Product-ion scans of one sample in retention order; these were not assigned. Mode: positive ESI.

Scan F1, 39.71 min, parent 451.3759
m/z|Int.
69.0447|7
88.0757|4
226.2180|4
254.2489|6
269.2090|28
308.2014|6
326.2126|6
409.3487|96
410.3521|32
411.3517|7
451.3770|100

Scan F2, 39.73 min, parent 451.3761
m/z|Int.
69.0447|4
88.0759|4
226.2172|4
254.2483|5
269.2090|18
270.2129|3
283.2256|3
308.2004|4
310.2169|4
326.2125|6
409.3486|83
410.3517|29
411.3492|7
451.3766|100

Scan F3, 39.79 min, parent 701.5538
m/z|Int.
89.0596|2
263.2054|1
338.2842|1
363.3030|1
369.1022|1
387.3673|1
537.2908|3
698.5696|1
699.5402|11
701.5549|100

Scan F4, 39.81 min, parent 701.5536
m/z|Int.
89.0599|1
338.2849|1
340.3583|1
363.3038|1
397.3497|1
537.2914|2
698.5688|1
699.5402|10
701.5553|100

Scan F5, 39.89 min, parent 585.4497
m/z|Int.
363.3034|4
421.1878|22
472.3887|5
529.3858|5
541.4605|100
542.4633|37
543.4658|8
557.4564|7

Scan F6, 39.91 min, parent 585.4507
m/z|Int.
363.3038|4
421.1886|18
472.3900|6
529.3881|6
541.4604|100
542.4641|41
543.4658|7
557.4551|8

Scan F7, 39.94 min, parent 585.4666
m/z|Int.
319.1558|1
421.1883|3
421.2047|2
472.3893|1
528.3800|1
529.3870|1
541.4604|21
542.4643|7
543.4681|2
557.4554|2
585.4705|100

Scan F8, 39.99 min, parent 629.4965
m/z|Int.
101.0715|1
465.2142|1
559.4362|1
560.4390|1
626.5478|1
627.4728|1
627.4949|1
627.5132|1
629.4974|100

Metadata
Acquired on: maXis
Preparation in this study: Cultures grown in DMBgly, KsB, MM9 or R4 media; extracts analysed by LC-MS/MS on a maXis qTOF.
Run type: medium control
Medium: R4
Study: Dataset Creation from GNPS Molcular Networking - Pseudomonas, streptomycetes, and Nocardia spp.
Keywords: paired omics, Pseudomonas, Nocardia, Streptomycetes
